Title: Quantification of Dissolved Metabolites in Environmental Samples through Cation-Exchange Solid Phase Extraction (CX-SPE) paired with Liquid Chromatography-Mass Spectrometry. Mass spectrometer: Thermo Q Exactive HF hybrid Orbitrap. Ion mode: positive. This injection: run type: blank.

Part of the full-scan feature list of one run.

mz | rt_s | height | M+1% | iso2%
114.103 | 741 | 2.3e4 | - | -
170.092 | 741 | 2.0e4 | - | -
176.139 | 741 | 1.7e4 | - | -
116.082 | 741 | 1.7e4 | - | -
137.082 | 741 | 1.6e4 | - | -
195.088 | 741 | 1.6e4 | - | -
301.885 | 741 | 1.4e4 | - | -
141.066 | 742 | 1.5e4 | - | -
232.912 | 743 | 1.6e4 | - | -
120.941 | 744 | 1.9e4 | - | -
362.023 | 746 | 4.6e4 | - | -
340.041 | 746 | 1.8e4 | - | -
336.862 | 747 | 2.3e4 | - | -
146.926 | 747 | 1.7e4 | - | -
294.874 | 747 | 1.6e4 | - | -
222.950 | 747 | 1.5e4 | - | -
360.852 | 747 | 1.4e4 | - | -
290.884 | 748 | 1.7e4 | - | -
332.869 | 748 | 1.5e4 | - | -
229.072 | 748 | 1.4e4 | - | -
292.876 | 749 | 3.5e4 | - | -
202.922 | 749 | 2.2e4 | - | -
402.016 | 749 | 2.2e4 | - | -
214.126 | 749 | 1.6e4 | - | -
204.913 | 750 | 1.5e4 | - | -
587.249 | 751 | 3.6e4 | - | -
67.030 | 755 | 1.5e4 | - | -
96.056 | 758 | 5.8e4 | - | -
106.065 | 758 | 1.7e4 | - | -
86.097 | 758 | 1.5e4 | - | -
483.110 | 759 | 9.2e4 | - | -
435.104 | 759 | 8.6e4 | - | -
461.128 | 759 | 8.1e4 | - | -
112.062 | 759 | 4.6e4 | - | -
398.125 | 759 | 3.2e4 | - | -
457.086 | 759 | 2.9e4 | - | -
437.101 | 759 | 2.8e4 | - | -
505.092 | 759 | 2.4e4 | - | -
731.302 | 759 | 2.1e4 | - | -
610.215 | 759 | 1.8e4 | - | -
97.051 | 759 | 1.6e4 | - | -
70.041 | 759 | 1.6e4 | - | -
144.081 | 759 | 1.5e4 | - | -
477.104 | 759 | 1.5e4 | - | -
108.045 | 759 | 1.5e4 | - | -
115.095 | 759 | 1.4e4 | - | -
588.232 | 760 | 9.3e4 | - | -
337.153 | 760 | 4.5e4 | - | -
379.150 | 760 | 3.3e4 | - | -
120.081 | 760 | 1.7e4 | - | -
252.137 | 760 | 1.7e4 | - | -
375.139 | 760 | 1.6e4 | - | -
164.107 | 760 | 1.6e4 | - | -
527.158 | 760 | 1.6e4 | - | -
251.054 | 760 | 1.6e4 | - | -
789.259 | 760 | 1.5e4 | - | -
434.101 | 760 | 1.5e4 | - | -
252.048 | 760 | 1.4e4 | - | -
115.123 | 761 | 3.9e4 | - | -
374.194 | 761 | 2.3e4 | - | -
89.042 | 761 | 2.1e4 | - | -
393.119 | 762 | 6.2e4 | - | -
260.055 | 762 | 4.4e4 | - | -
184.980 | 762 | 1.8e4 | - | -
536.165 | 762 | 1.4e4 | - | -
521.179 | 763 | 4.0e4 | - | -
543.161 | 763 | 3.8e4 | - | -
296.044 | 763 | 1.5e4 | - | -
160.023 | 763 | 1.4e4 | - | -
571.150 | 764 | 1.9e4 | - | -
190.008 | 764 | 1.7e4 | - | -
378.111 | 765 | 5.3e4 | - | -
458.051 | 765 | 1.5e4 | - | -
170.096 | 765 | 1.5e4 | - | -
333.038 | 766 | 4.0e4 | - | -
311.056 | 766 | 3.9e4 | - | -
172.024 | 766 | 1.9e4 | - | -
228.997 | 767 | 1.3e5 | - | -
127.025 | 767 | 8.0e4 | - | -
238.976 | 767 | 7.3e4 | - | -
400.093 | 767 | 4.5e4 | - | -
355.021 | 767 | 3.2e4 | - | -
195.013 | 767 | 2.1e4 | - | -
175.026 | 767 | 1.7e4 | - | -
294.969 | 768 | 6.1e4 | - | -
383.010 | 768 | 1.6e4 | - | -
246.963 | 769 | 3.8e4 | - | -
204.979 | 769 | 2.7e4 | - | -
587.750 | 769 | 2.4e4 | - | -
352.928 | 769 | 1.5e4 | - | -
244.971 | 769 | 1.5e4 | - | -
334.962 | 770 | 2.7e4 | - | -
422.074 | 770 | 1.8e4 | - | -
450.064 | 770 | 1.6e4 | - | -
286.956 | 771 | 2.1e4 | - | -
278.969 | 772 | 1.9e4 | - | -
127.050 | 775 | 1.5e4 | - | -
322.867 | 778 | 2.1e4 | - | -
181.033 | 779 | 7.5e4 | - | -
208.934 | 779 | 3.2e4 | - | -
